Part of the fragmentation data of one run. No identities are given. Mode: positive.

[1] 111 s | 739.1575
strong (>30%): 397.0429 307.0110 277.0001
medium (5-30%): 337.0224 333.6531 295.0099 294.0034 289.0003 275.9918
weak (<5%): 577.1265 433.7267 234.9883 233.9821 165.9298 85.0289

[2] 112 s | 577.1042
strong (>30%): 277.0005
medium (5-30%): 397.0419 396.9941 337.0216 333.6736 321.0495 307.0100 295.0128 289.0004 261.0288
weak (<5%): 522.9459 381.0701 270.9552 186.9690

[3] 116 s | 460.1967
strong (>30%): 460.1981 298.1447
medium (5-30%): 298.1089 255.1011
weak (<5%): 328.1565 219.0179

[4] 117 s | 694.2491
strong (>30%): 694.2496 429.1340 58.0660
medium (5-30%): 676.2359 649.1896 502.1865 475.1399 457.1319 425.1035 397.1065 296.1046
weak (<5%): 443.1093 391.9859 99.9044

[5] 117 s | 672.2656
strong (>30%): 672.2648 311.0916 297.1127 296.1049 282.0887 169.0497
medium (5-30%): 627.2040 595.1849 433.1266 342.1700 295.0968 279.0656 265.0858 58.0660
weak (<5%): 280.1073 148.9384 110.1425

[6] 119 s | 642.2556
strong (>30%): 642.2546 296.1042
medium (5-30%): 445.1497 409.7485 350.2585 333.6547 322.9612 317.9738 314.3755 297.1123 295.0963 282.0894 107.8841 85.0614 82.9225 58.0660

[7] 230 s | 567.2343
strong (>30%): 567.2336
medium (5-30%): 507.0662 322.6973 300.1599 269.1167 268.0823 184.0288
weak (<5%): 82.9537 70.8868 55.9839

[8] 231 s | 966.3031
strong (>30%): 642.1971 597.1387 565.1157 296.1051
medium (5-30%): 966.2999 804.2492 746.3671 465.2161 428.1312 427.1295 127.0389 84.0602

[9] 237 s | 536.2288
strong (>30%): 536.2327 281.0810
medium (5-30%): 491.1755 473.1608 461.1625 326.1382 299.0617 270.9138 253.0855 191.0701 167.0554 58.0658
weak (<5%): 377.1945 340.9304 82.9250

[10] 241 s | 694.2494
strong (>30%): 694.2494 532.1846 296.1043 58.0660
medium (5-30%): 649.1848 647.8741 460.8884 459.1473 370.1282 266.2689 60.0081

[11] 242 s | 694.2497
strong (>30%): 694.2486 296.1042 58.0660
medium (5-30%): 676.2346 649.1888 565.3360 532.1864 191.8856 137.0291 94.0947 86.9997 64.0268 63.9584 53.9829

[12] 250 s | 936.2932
strong (>30%): 936.2975 642.1964 597.1402 565.1138 296.1048
medium (5-30%): 857.4678 804.2478 582.1127 331.6860 180.8735 104.0331

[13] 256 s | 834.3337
strong (>30%): 834.3317 300.1591 192.1020 177.0546
medium (5-30%): 355.1154 321.0975 299.1516 269.1168 256.1105 201.0554 179.0701 175.0401 145.0288
weak (<5%): 687.7068 515.6541 137.0599

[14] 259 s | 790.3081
strong (>30%): 790.3073 338.1383
medium (5-30%): 663.5245 350.1394 334.2122 323.1147 297.0056 236.8552
weak (<5%): 91.9944

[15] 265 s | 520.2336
strong (>30%): 520.2371 58.0660
medium (5-30%): 475.1789 445.1710 324.1225 307.0980 295.0961 293.1170 291.1013 279.1030 277.0861
weak (<5%): 490.2286 457.1670 429.1719 397.1447 358.1031 297.1144 296.1077 177.0556 153.0556 151.0758 137.0607

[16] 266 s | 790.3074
strong (>30%): 790.3065 350.1388 338.1388
medium (5-30%): 521.6586 325.3029 323.1147
weak (<5%): 646.4355 353.9382 116.8642

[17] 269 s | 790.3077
strong (>30%): 790.3064 338.1389
medium (5-30%): 350.1386 323.1152
weak (<5%): 336.1228

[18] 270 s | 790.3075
strong (>30%): 790.3054 338.1387
medium (5-30%): 747.5821 350.1398 343.2003 313.3886 172.8271 99.9556

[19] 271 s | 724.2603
strong (>30%): 724.2606 562.2076 336.1232
medium (5-30%): 694.2480 532.1967 352.1171 338.1367 337.1312
weak (<5%): 561.1362 440.3228

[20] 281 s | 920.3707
strong (>30%): 920.3698 296.1045
medium (5-30%): 713.2600 295.0966 281.0808

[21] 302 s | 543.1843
strong (>30%): 543.1837 522.7430 522.2404 456.7216 456.2184 393.0708 257.0600
medium (5-30%): 411.0809 394.0741 381.1307 321.0482 279.0392 261.0286 248.0545 191.0393 185.1328 73.0290
weak (<5%): 453.0912 135.1172 119.0853 109.1013 81.0705

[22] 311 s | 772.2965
strong (>30%): 772.2960
medium (5-30%): 545.2051 544.1967 514.1861
weak (<5%): 559.1874 558.2109 546.2132 531.1902 530.1819 527.1915 526.1871 516.2021 499.1980 498.1905 481.1870

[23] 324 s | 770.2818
strong (>30%): 770.2800 545.2047 544.1970 514.1864
medium (5-30%): 740.2731 559.1826 530.1824 527.1938 526.1845 516.1982 499.2000
weak (<5%): 498.1935 482.1978 481.1852

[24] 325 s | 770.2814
strong (>30%): 770.2807 545.2045 544.1971 514.1867
medium (5-30%): 740.2726 559.1844 545.1219 530.1815 527.1935 526.1907 516.2017 499.1985 481.1850
weak (<5%): 502.1906 498.1967 450.5003

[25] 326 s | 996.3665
strong (>30%): 996.3627 771.2906 558.2129 544.1991
medium (5-30%): 966.3577 770.2761 756.2657 740.2714 392.8793 376.4411
weak (<5%): 70.9650

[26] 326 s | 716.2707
strong (>30%): 716.2678
medium (5-30%): 686.2615 670.3477 566.3744 489.1769 488.1716 471.1701 458.1615 443.1735 395.3006 163.9191 87.9468 82.9215

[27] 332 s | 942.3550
strong (>30%): 942.3547
medium (5-30%): 502.1866 489.1795 488.1701 458.1602
weak (<5%): 629.3817 572.6031 484.4785 474.1564 421.8801 401.0349 333.9863 312.8015 264.8898 105.1018

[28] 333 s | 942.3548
strong (>30%): 942.3561
medium (5-30%): 653.2110 502.1861 489.1790 488.1700 458.1603
weak (<5%): 616.2903 474.1475 443.1763 436.5011 161.0719 96.0187 71.0758

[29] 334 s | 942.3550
strong (>30%): 942.3539
medium (5-30%): 502.1866 489.1783 488.1695 474.1554 458.1592
weak (<5%): 715.2628 714.2616 641.3625 554.3633 516.2025 490.1884 471.1711 443.1720 374.8311 320.1306 313.9901 167.1437 150.0157

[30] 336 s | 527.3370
strong (>30%): 527.3333 467.3155 449.3055 431.2951 243.1379 207.1745 205.1588 189.1640 177.1641 149.1328 147.1169 107.0861 95.0860
medium (5-30%): 187.1482 183.1168 171.1171 161.1331 159.1172 145.1012 111.0809 109.1014 81.0706

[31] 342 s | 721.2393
strong (>30%): 721.2394
medium (5-30%): 693.2462 677.2439 513.2028 338.1365 199.1124 147.1173
weak (<5%): 646.2312 645.6703 545.7716 247.0684 239.2138 227.8976 91.0397

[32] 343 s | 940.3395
strong (>30%): 940.3418 715.2635 502.1863
medium (5-30%): 700.2308 516.2101 502.2592 489.1802 488.1700

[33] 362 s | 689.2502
strong (>30%): 689.2509
medium (5-30%): 636.0559 453.2985 437.3103 285.1867 257.1541 183.1174 157.1014 149.1326 147.1171 131.0857 129.0555 59.0499 56.9376

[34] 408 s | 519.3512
strong (>30%): 253.1404 207.0988 177.0885
medium (5-30%): 507.1549 371.2393 333.7349 329.1929 325.1979 299.0625 295.1884 283.1519 223.1309
weak (<5%): 333.7922 314.8604 237.0574 221.7411 193.1204

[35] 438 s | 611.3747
strong (>30%): 611.3742 493.2730
medium (5-30%): 579.3476 433.2541 347.1804 333.7702 333.7326
weak (<5%): 465.2810 385.7116 356.0716 303.0493 116.1104 93.9810 82.9160 60.0818 55.0230

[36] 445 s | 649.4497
strong (>30%): 253.1408 223.1304 207.0989 193.1199 177.0884
medium (5-30%): 299.1828 269.1717 131.1067
weak (<5%): 59.0501

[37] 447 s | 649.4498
strong (>30%): 253.1409 223.1304 207.0991 193.1199 177.0885
medium (5-30%): 299.1828 283.1512 269.1722 131.1070
weak (<5%): 369.2250

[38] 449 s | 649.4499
strong (>30%): 253.1408 223.1302 207.0990 193.1198 177.0884
medium (5-30%): 299.1828 269.1721
weak (<5%): 369.2244 283.1512 131.1069

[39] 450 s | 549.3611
strong (>30%): 253.1407 223.1301 207.0990 177.0885
medium (5-30%): 315.1787 283.1512 269.1360 239.1248 209.1145 193.1205 179.1042 163.0727 131.1067
weak (<5%): 369.2245 325.2000 251.1250

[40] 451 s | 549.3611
strong (>30%): 253.1407 223.1305 207.0992 177.0885 163.0730
medium (5-30%): 369.2244 315.1778 283.1519 269.1361 253.1155 239.1250 209.1145 193.1190 179.1047 135.0808
weak (<5%): 285.1672 59.0500

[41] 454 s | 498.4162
strong (>30%): 475.4000 239.1130 171.0140
medium (5-30%): 391.3060 223.1180 221.1027 155.0190 153.0034
weak (<5%): 194.0301

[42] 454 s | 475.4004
strong (>30%): 475.4013 239.1125 171.0141
medium (5-30%): 391.3072 223.1181 221.1021 191.1074 155.0193 153.0036 135.0809

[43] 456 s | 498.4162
strong (>30%): 475.4000 239.1129 171.0140
medium (5-30%): 391.3061 223.1181 221.1026 155.0191 153.0034
weak (<5%): 194.0303

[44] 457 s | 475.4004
strong (>30%): 475.4009 239.1133 171.0141
medium (5-30%): 391.3059 223.1173 221.1025 155.0190 153.0033 118.0500
weak (<5%): 246.1342 137.0092

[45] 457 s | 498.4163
strong (>30%): 475.4001 239.1130 171.0140
medium (5-30%): 391.3058 223.1180 221.1024 155.0191 153.0035
weak (<5%): 194.0301

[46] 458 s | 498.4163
strong (>30%): 475.3999 239.1129 171.0140
medium (5-30%): 391.3059 223.1181 221.1025 155.0191 153.0035
weak (<5%): 194.0302

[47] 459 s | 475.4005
strong (>30%): 475.4005 239.1124 171.0142
medium (5-30%): 407.3031 391.3066 223.1178 221.1023 194.0300 177.0888 155.0193 153.0037
weak (<5%): 373.7484

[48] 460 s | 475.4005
strong (>30%): 475.4010 239.1127 171.0140
medium (5-30%): 391.3066 223.1163 221.1023 177.0880 155.0195 153.0039
weak (<5%): 389.2902 251.1263 135.0805

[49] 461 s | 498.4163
strong (>30%): 475.4002 239.1130 171.0141
medium (5-30%): 391.3060 223.1181 221.1024 155.0191 153.0035
weak (<5%): 194.0303

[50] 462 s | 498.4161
strong (>30%): 475.4000 239.1130 171.0140
medium (5-30%): 391.3059 223.1180 221.1023 155.0191 153.0035
weak (<5%): 194.0302

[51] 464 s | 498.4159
strong (>30%): 475.4000 239.1130 171.0140
medium (5-30%): 391.3058 223.1181 221.1024 155.0191 153.0034
weak (<5%): 194.0302

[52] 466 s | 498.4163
strong (>30%): 475.4000 239.1130 171.0140
medium (5-30%): 391.3059 223.1181 221.1025 155.0191 153.0034
weak (<5%): 194.0302

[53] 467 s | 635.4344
strong (>30%): 253.1408 223.1303 207.0991 177.0884
medium (5-30%): 325.1981 255.1566 239.1252 209.1147 193.1198 179.1041 163.0728 131.1070
weak (<5%): 285.1668 59.0500

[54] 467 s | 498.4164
strong (>30%): 475.4001 391.3060 239.1130 171.0141
medium (5-30%): 223.1181 221.1024 155.0191 153.0035
weak (<5%): 457.3888 407.3014 194.0303

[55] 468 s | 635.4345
strong (>30%): 239.1252 223.1303 207.0988 177.0885
medium (5-30%): 295.1874 285.1673 269.1355 253.1407 209.1148 193.1199 179.1040 163.0727
weak (<5%): 325.1990 255.1573 131.1067

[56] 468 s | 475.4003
strong (>30%): 475.4008 239.1125 177.0883 171.0141
medium (5-30%): 391.3062 253.1407 223.1168 221.1023 207.0988 155.0188 153.0034

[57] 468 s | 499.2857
strong (>30%): 476.4025 392.3082 239.1130 172.0138 171.0140
medium (5-30%): 499.2854 475.4002 458.3923 391.3056 240.1144 224.1196 223.1180 222.1031 221.1022 156.0186 155.0191 153.0034
weak (<5%): 194.0306 154.0031

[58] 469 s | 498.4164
strong (>30%): 475.4001 239.1131 171.0141
medium (5-30%): 391.3060 223.1181 221.1025 155.0191 153.0035
weak (<5%): 194.0301

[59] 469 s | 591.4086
strong (>30%): 335.2579 313.2736 295.1878 261.2215 253.1407 223.1303 207.0989 177.0884
medium (5-30%): 573.4871 357.2244 325.1982 317.2474 285.1667 281.1718 255.1570 243.2100 239.1250 209.1143 193.1198 179.1042 163.0727 95.0859

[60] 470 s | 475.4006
strong (>30%): 253.1408 207.0990 177.0885
medium (5-30%): 475.4005 391.3057 329.1931 283.1513 239.1121 223.1302 171.0141
weak (<5%): 193.1203

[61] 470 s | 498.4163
strong (>30%): 475.3999 239.1130 171.0140
medium (5-30%): 391.3058 223.1181 221.1024 155.0191 153.0034
weak (<5%): 194.0302

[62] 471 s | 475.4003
strong (>30%): 475.4006 239.1123 171.0140
medium (5-30%): 391.3057 253.1407 223.1170 221.1033 207.0988 177.0884 155.0190 153.0035
weak (<5%): 407.2997 194.0296 135.0806

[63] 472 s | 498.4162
strong (>30%): 475.4001 239.1130 171.0141
medium (5-30%): 391.3059 223.1182 221.1026 194.0301 155.0191 153.0035

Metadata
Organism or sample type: Jeffersonia diphylla
Acquired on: Orbitrap Fusion
Material: stem
Setting: botanical garden, adult live plants
Dataset: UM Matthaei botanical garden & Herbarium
